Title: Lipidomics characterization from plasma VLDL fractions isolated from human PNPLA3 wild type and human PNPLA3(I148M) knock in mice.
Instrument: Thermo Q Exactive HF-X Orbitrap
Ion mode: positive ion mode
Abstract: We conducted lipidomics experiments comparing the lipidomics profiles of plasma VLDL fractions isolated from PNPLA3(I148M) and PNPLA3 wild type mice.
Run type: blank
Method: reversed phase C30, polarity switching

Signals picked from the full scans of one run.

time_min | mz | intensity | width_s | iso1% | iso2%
16.60 | 452.3580 | 1.8e5 | 15 | - | -
16.60 | 222.1347 | 1.6e5 | 13 | - | -
16.61 | 327.0081 | 1.7e5 | 24 | - | -
16.61 | 240.1529 | 1.7e5 | 26 | - | -
16.61 | 211.0924 | 1.6e5 | 22 | - | -
16.61 | 504.4971 | 1.5e5 | 9 | - | -
16.61 | 604.5474 | 1.5e5 | 11 | - | -
16.61 | 274.2013 | 1.3e5 | 20 | - | -
16.61 | 689.5243 | 1.3e5 | 8 | - | -
16.63 | 892.2440 | 2.9e5 | 5 | - | -
16.63 | 894.2444 | 1.9e5 | 4 | - | -
16.63 | 214.1801 | 1.5e5 | 10 | - | -
16.64 | 610.5194 | 2.8e5 | 9 | - | -
16.64 | 1042.9269 | 1.9e5 | 31 | - | -
16.64 | 719.6497 | 1.9e5 | 29 | - | -
16.64 | 329.0049 | 1.8e5 | 28 | - | -
16.64 | 224.8637 | 1.7e5 | 9 | - | -
16.64 | 1003.8420 | 1.3e5 | 6 | - | -
16.67 | 706.5939 | 2.0e5 | 11 | - | -
16.67 | 295.2489 | 1.8e5 | 24 | - | -
16.67 | 360.3236 | 1.8e5 | 8 | - | -
16.67 | 736.6398 | 1.7e5 | 17 | - | -
16.67 | 277.2018 | 1.6e5 | 7 | - | -
16.67 | 331.2087 | 1.5e5 | 11 | - | -
16.67 | 266.1966 | 1.5e5 | 6 | - | -
16.69 | 339.0514 | 1.9e5 | 9 | - | -
16.69 | 801.4945 | 1.8e5 | 20 | - | -
16.69 | 432.2804 | 1.7e5 | 35 | - | -
16.69 | 675.6591 | 1.6e5 | 19 | - | -
16.69 | 466.3745 | 1.3e5 | 5 | - | -
16.72 | 1071.3297 | 2.5e5 | 3 | - | -
16.72 | 1008.8671 | 2.2e5 | 43 | - | -
16.72 | 226.1297 | 1.7e5 | 15 | - | -
16.72 | 343.0446 | 1.7e5 | 3 | - | -
16.72 | 293.1967 | 1.4e5 | 18 | - | -
16.72 | 319.2239 | 1.3e5 | 7 | - | -
16.73 | 519.5247 | 2.1e5 | 5 | - | -
16.73 | 814.7148 | 2.0e5 | 47 | - | -
16.73 | 215.2198 | 1.5e5 | 7 | - | -
16.74 | 751.6325 | 1.9e5 | 36 | - | -
16.77 | 1374.3627 | 4.8e5 | 5 | - | -
16.77 | 1397.3964 | 2.7e5 | 4 | - | -
16.77 | 323.1453 | 1.9e5 | 12 | - | -
16.77 | 213.1709 | 1.7e5 | 12 | - | -
16.77 | 567.4923 | 1.6e5 | 16 | - | -
16.77 | 215.1753 | 1.3e5 | 10 | - | -
16.79 | 748.5209 | 2.2e5 | 33 | - | -
16.79 | 497.4245 | 2.0e5 | 41 | - | -
16.79 | 1390.3130 | 2.0e5 | 4 | - | -
16.79 | 559.5566 | 1.9e5 | 21 | - | -
16.79 | 202.1436 | 1.7e5 | 38 | - | -
16.79 | 340.3320 | 1.4e5 | 11 | - | -
16.79 | 254.1609 | 1.4e5 | 7 | - | -
16.79 | 1412.4027 | 1.3e5 | 4 | - | -
16.80 | 239.0800 | 2.1e5 | 45 | - | -
16.80 | 1072.9425 | 2.0e5 | 23 | - | -
16.80 | 327.1775 | 1.8e5 | 44 | - | -
16.80 | 229.1046 | 1.8e5 | 15 | - | -
16.80 | 231.1199 | 1.7e5 | 12 | - | -
16.80 | 413.3236 | 1.7e5 | 7 | - | -
16.80 | 291.2537 | 1.7e5 | 21 | - | -
16.80 | 509.4943 | 1.7e5 | 17 | - | -
16.80 | 327.0079 | 1.7e5 | 9 | - | -
16.80 | 339.3732 | 1.5e5 | 10 | - | -
16.82 | 747.6812 | 1.5e5 | 5 | - | -
16.83 | 283.1874 | 1.8e5 | 16 | - | -
16.83 | 313.1617 | 1.8e5 | 7 | - | -
16.85 | 965.9141 | 2.1e5 | 8 | - | -
16.85 | 248.1351 | 1.8e5 | 18 | - | -
16.86 | 255.0749 | 2.6e5 | 41 | - | -
16.88 | 568.5486 | 1.9e5 | 10 | - | -
16.88 | 681.5932 | 1.6e5 | 11 | - | -
16.88 | 604.5472 | 1.6e5 | 14 | - | -
16.88 | 295.2126 | 1.5e5 | 10 | - | -
16.89 | 338.1078 | 2.2e5 | 47 | - | -
16.89 | 660.6098 | 2.1e5 | 54 | - | -
16.89 | 519.5254 | 1.7e5 | 5 | - | -
16.91 | 269.1606 | 1.9e5 | 80 | - | -
16.91 | 506.4726 | 1.6e5 | 7 | - | -
16.92 | 341.1932 | 2.5e5 | 194 | - | -
16.92 | 311.2557 | 1.8e5 | 36 | - | -
16.92 | 293.2085 | 1.7e5 | 11 | - | -
16.93 | 707.4911 | 2.3e5 | 24 | - | -
16.93 | 665.4610 | 2.2e5 | 47 | - | -
16.93 | 633.5760 | 2.0e5 | 12 | - | -
16.93 | 408.3316 | 1.9e5 | 13 | - | -
16.93 | 1021.8334 | 1.7e5 | 5 | - | -
16.95 | 549.4832 | 3.2e5 | 63 | - | -
16.95 | 237.1339 | 3.1e5 | 40 | - | -
16.95 | 667.6632 | 2.5e5 | 50 | - | -
16.95 | 293.2698 | 2.1e5 | 30 | - | -
16.95 | 289.1619 | 2.1e5 | 24 | - | -
16.95 | 343.2452 | 1.9e5 | 6 | - | -
16.95 | 601.4722 | 1.8e5 | 10 | - | -
16.95 | 337.2342 | 1.8e5 | 21 | - | -
16.95 | 252.1808 | 1.6e5 | 13 | - | -
16.96 | 761.6724 | 4.1e5 | 7 | - | -
16.96 | 265.0033 | 3.5e5 | 39 | - | -
16.96 | 201.1597 | 3.1e5 | 31 | - | -
16.96 | 546.2850 | 3.0e5 | 18 | - | -
16.96 | 359.1673 | 2.8e5 | 108 | - | -
16.96 | 226.0991 | 2.8e5 | 40 | - | -
16.96 | 605.5449 | 2.4e5 | 61 | - | -
16.96 | 343.1539 | 2.4e5 | 18 | - | -
16.96 | 244.1403 | 2.3e5 | 39 | - | -
16.96 | 268.1021 | 2.3e5 | 45 | - | -
16.96 | 203.1503 | 1.7e5 | 8 | - | -
16.96 | 736.6407 | 1.6e5 | 11 | - | -
16.98 | 927.1884 | 4.9e5 | 4 | 83 | -
16.98 | 508.4916 | 4.6e5 | 76 | - | -
16.98 | 889.2332 | 4.3e5 | 3 | - | -
16.98 | 457.2771 | 3.2e5 | 30 | - | -
16.98 | 207.0853 | 3.0e5 | 63 | - | -
16.98 | 301.1618 | 2.6e5 | 50 | - | -
16.98 | 262.1130 | 2.5e5 | 47 | - | -
16.98 | 203.1390 | 2.3e5 | 64 | - | -
16.98 | 429.3186 | 2.3e5 | 30 | - | -
16.98 | 257.1722 | 2.2e5 | 51 | - | -
16.98 | 747.5236 | 2.2e5 | 33 | - | -
16.98 | 248.1240 | 2.1e5 | 69 | - | -
16.98 | 1000.9020 | 2.1e5 | 39 | - | -
16.98 | 384.3472 | 1.9e5 | 27 | - | -
16.98 | 249.1552 | 1.6e5 | 6 | - | -
16.99 | 272.1547 | 3.4e5 | 50 | - | -
16.99 | 913.2141 | 3.4e5 | 4 | - | -
16.99 | 205.0747 | 3.1e5 | 120 | - | -
16.99 | 356.2852 | 2.9e5 | 55 | - | -
16.99 | 329.1932 | 2.8e5 | 54 | - | -
16.99 | 489.4781 | 2.8e5 | 39 | - | -
16.99 | 912.2129 | 2.8e5 | 5 | - | -
16.99 | 252.1447 | 2.5e5 | 25 | - | -
16.99 | 740.5781 | 2.3e5 | 54 | - | -
16.99 | 760.5788 | 1.8e5 | 18 | - | -
16.99 | 217.1200 | 1.8e5 | 9 | - | -
17.01 | 224.8630 | 4.5e5 | 8 | - | -
17.01 | 265.1656 | 2.8e5 | 90 | - | -
17.01 | 274.2012 | 2.3e5 | 8 | - | -
17.01 | 221.1758 | 2.3e5 | 145 | - | -
17.01 | 263.1863 | 1.9e5 | 10 | - | -
17.01 | 341.1109 | 1.8e5 | 10 | - | -
17.01 | 207.1491 | 1.6e5 | 4 | - | -
17.02 | 241.2021 | 3.2e5 | 296 | - | -
17.02 | 647.4590 | 2.8e5 | 7 | - | -
17.02 | 432.2806 | 2.7e5 | 14 | - | -
17.02 | 231.1350 | 2.6e5 | 40 | - | -
17.02 | 232.1544 | 2.5e5 | 100 | - | -
17.02 | 1206.3156 | 2.3e5 | 3 | - | -
17.02 | 277.0692 | 2.2e5 | 12 | - | -
17.02 | 309.2030 | 1.9e5 | 10 | - | -
17.04 | 211.1805 | 2.9e5 | 178 | - | -
17.04 | 240.1452 | 2.5e5 | 117 | - | -
17.04 | 760.2208 | 2.1e5 | 21 | - | -
17.04 | 557.4459 | 1.9e5 | 32 | - | -
17.05 | 1204.3135 | 2.1e5 | 3 | - | -
17.05 | 255.1449 | 2.1e5 | 19 | - | -
17.05 | 542.4265 | 2.1e5 | 31 | - | -
17.05 | 319.2841 | 2.0e5 | 30 | - | -
17.07 | 305.0290 | 1.9e5 | 11 | - | -
17.08 | 215.2199 | 1.4e5 | 12 | - | -
17.11 | 754.6942 | 3.2e5 | 10 | - | -
17.11 | 294.2276 | 2.0e5 | 11 | - | -
17.11 | 420.3316 | 1.8e5 | 7 | - | -
17.11 | 302.2335 | 1.7e5 | 11 | - | -
17.12 | 714.6904 | 4.7e5 | 5 | 54 | -
17.12 | 728.6756 | 4.1e5 | 9 | - | -
17.12 | 386.3414 | 3.8e5 | 9 | - | -
17.12 | 727.6783 | 2.9e5 | 16 | - | -
17.12 | 390.2977 | 2.3e5 | 7 | - | -
17.12 | 798.7201 | 1.8e5 | 22 | - | -
17.12 | 519.5251 | 1.8e5 | 22 | - | -
17.12 | 684.2032 | 1.7e5 | 15 | - | -
17.12 | 210.1601 | 1.6e5 | 12 | - | -
17.12 | 270.1558 | 1.5e5 | 7 | - | -
17.14 | 549.5169 | 2.2e5 | 19 | - | -
17.14 | 843.7669 | 2.1e5 | 4 | - | -
17.14 | 497.4246 | 2.0e5 | 13 | - | -
17.14 | 743.6790 | 2.0e5 | 29 | - | -
17.14 | 1027.9126 | 1.9e5 | 4 | - | -
17.14 | 313.1618 | 1.8e5 | 18 | - | -
17.14 | 665.4608 | 1.7e5 | 16 | - | -
17.14 | 338.2172 | 1.6e5 | 5 | - | -
17.14 | 1003.8410 | 1.6e5 | 7 | - | -
17.14 | 267.1565 | 1.6e5 | 10 | - | -
17.14 | 219.0859 | 1.4e5 | 5 | - | -
17.15 | 919.8804 | 2.9e5 | 5 | 60 | -
17.15 | 965.9141 | 2.2e5 | 17 | - | -
17.15 | 297.1669 | 1.8e5 | 11 | - | -
17.17 | 637.6244 | 2.6e5 | 84 | - | -
17.17 | 675.6585 | 2.4e5 | 25 | - | -
17.17 | 254.1608 | 2.1e5 | 6 | - | -
17.17 | 257.1359 | 1.9e5 | 22 | - | -
17.17 | 760.5787 | 1.7e5 | 18 | - | -
17.17 | 297.2033 | 1.6e5 | 8 | - | -
17.17 | 333.2396 | 1.6e5 | 8 | - | -
17.17 | 452.3578 | 1.6e5 | 12 | - | -
17.17 | 568.5485 | 1.5e5 | 11 | - | -
17.17 | 645.6293 | 1.4e5 | 5 | - | -
17.18 | 224.8618 | 1.8e5 | 20 | - | -
17.18 | 429.3187 | 1.7e5 | 24 | - | -
17.20 | 1042.9273 | 1.9e5 | 13 | - | -
